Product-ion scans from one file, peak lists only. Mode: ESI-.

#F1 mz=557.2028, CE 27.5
vs [above 50% of base peak] | 151.039
s [15-50%] | 107.049 123.044 133.028
m [4-15%] | 69.033 71.012 95.049 106.041 121.028 185.008 199.113 217.123 243.103 261.113

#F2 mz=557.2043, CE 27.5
vs [above 50% of base peak] | 151.039
s [15-50%] | 59.012 69.033 71.013 96.959 107.049 123.044 133.028 199.112 423.166 471.191
m [4-15%] | 113.023 193.050 513.202

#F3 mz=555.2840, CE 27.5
vs [above 50% of base peak] | 80.964 555.284
s [15-50%] | 94.980 225.007
m [4-15%] | 71.012 78.985 79.956 85.028 122.975 134.975 148.990 152.985 164.985
w [below 4%] | 255.232

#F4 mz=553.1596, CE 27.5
vs [above 50% of base peak] | 96.959 467.159 509.169 553.159
m [4-15%] | 59.013 79.956 103.002 468.162 510.172

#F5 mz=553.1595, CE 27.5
vs [above 50% of base peak] | 96.959 467.159
s [15-50%] | 509.169 553.159
m [4-15%] | 59.013 79.956 103.003 164.985 468.162 510.173

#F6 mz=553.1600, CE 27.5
vs [above 50% of base peak] | 96.959 467.159 553.160
s [15-50%] | 509.170
m [4-15%] | 59.013 79.956 103.003 164.986 241.002 468.163 510.173

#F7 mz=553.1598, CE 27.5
vs [above 50% of base peak] | 96.959
s [15-50%] | 467.086 467.156 509.168 553.158
m [4-15%] | 59.012 71.013 79.956 98.955 103.003 191.055 241.003 468.160 509.096

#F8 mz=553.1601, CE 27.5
vs [above 50% of base peak] | 96.959 467.159 553.159
s [15-50%] | 509.170
m [4-15%] | 59.013 79.956 103.003 164.985 241.002 407.138 449.147 468.163 510.172

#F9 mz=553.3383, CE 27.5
vs [above 50% of base peak] | 59.013

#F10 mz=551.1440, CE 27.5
vs [above 50% of base peak] | 96.959 465.141
s [15-50%] | 507.152 551.141
m [4-15%] | 59.012 79.956 80.964 103.003 164.985 241.002 466.144 508.153

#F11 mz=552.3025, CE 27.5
vs [above 50% of base peak] | 61.987

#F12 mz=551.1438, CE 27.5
vs [above 50% of base peak] | 96.959 256.997
s [15-50%] | 465.143 551.145
m [4-15%] | 59.013 79.956 103.003 177.040 238.987 299.008 507.154

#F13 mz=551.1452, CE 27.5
vs [above 50% of base peak] | 96.959 465.143
s [15-50%] | 59.013 507.154 551.144
m [4-15%] | 71.013 79.956 101.023 103.002 241.002 466.146 490.347 508.157 508.356

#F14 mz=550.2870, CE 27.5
vs [above 50% of base peak] | 61.987

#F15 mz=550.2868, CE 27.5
vs [above 50% of base peak] | 61.987

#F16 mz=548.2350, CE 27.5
vs [above 50% of base peak] | 61.987
s [15-50%] | 59.013
m [4-15%] | 71.013 73.028 93.033 96.959 101.023 191.056

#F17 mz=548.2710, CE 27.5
vs [above 50% of base peak] | 61.987

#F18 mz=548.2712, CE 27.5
vs [above 50% of base peak] | 61.987

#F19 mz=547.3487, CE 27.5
vs [above 50% of base peak] | 59.013
s [15-50%] | 71.013 487.328 505.338
m [4-15%] | 73.028 85.028 101.023 113.023 161.045 488.331

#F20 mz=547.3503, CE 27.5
vs [above 50% of base peak] | 59.013
s [15-50%] | 71.013 191.055 487.328
m [4-15%] | 61.987 85.028 93.033 96.959 101.023 113.023 161.045 192.059 193.060 505.338

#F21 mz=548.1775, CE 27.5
vs [above 50% of base peak] | 160.039
s [15-50%] | 548.177
m [4-15%] | 96.959 161.043 204.029

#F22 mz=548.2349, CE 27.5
vs [above 50% of base peak] | 59.013 61.987
s [15-50%] | 488.331
m [4-15%] | 60.016 71.013 73.028 85.028 101.023 113.023 161.045 487.328 505.339 506.342

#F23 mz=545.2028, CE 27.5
vs [above 50% of base peak] | 191.055
s [15-50%] | 93.033
m [4-15%] | 67.018 85.028 87.007 111.044 173.045 192.059 215.071 256.074 545.202

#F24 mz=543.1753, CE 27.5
vs [above 50% of base peak] | 96.959 457.175
s [15-50%] | 369.122 499.185 543.175
m [4-15%] | 59.013 79.956 87.044 103.003 164.985 241.002 411.133 458.178 500.189

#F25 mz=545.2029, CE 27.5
vs [above 50% of base peak] | 191.055
s [15-50%] | 353.139
m [4-15%] | 85.028 93.033 192.059

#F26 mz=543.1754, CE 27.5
vs [above 50% of base peak] | 96.959 457.174
s [15-50%] | 59.013 369.122 499.185 543.175
m [4-15%] | 79.956 87.044 103.003 241.002 411.133 458.178 500.190

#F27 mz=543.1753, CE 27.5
vs [above 50% of base peak] | 96.959 457.174
s [15-50%] | 499.185 543.175
m [4-15%] | 59.012 79.956 103.002 241.002 369.122 458.178 500.189

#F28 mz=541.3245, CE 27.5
vs [above 50% of base peak] | 88.987
s [15-50%] | 60.992 89.023
m [4-15%] | 80.964 88.003 96.959

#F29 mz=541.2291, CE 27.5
vs [above 50% of base peak] | 155.107 541.229
s [15-50%] | 137.096 199.097
m [4-15%] | 59.012 71.012 87.044 96.959 135.080 156.110 164.047 181.086 213.113 241.108

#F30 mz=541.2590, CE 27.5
vs [above 50% of base peak] | 128.034
s [15-50%] | 96.959 120.011 171.077 249.055
m [4-15%] | 59.012 79.956 86.023 127.087 153.066 215.067 231.044 291.197 455.200

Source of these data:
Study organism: Oenanthe javanica
Acquired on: Q Exactive
Project: Reference metabolome of Oenanthe javanica, several tissues, redundant spectra removed
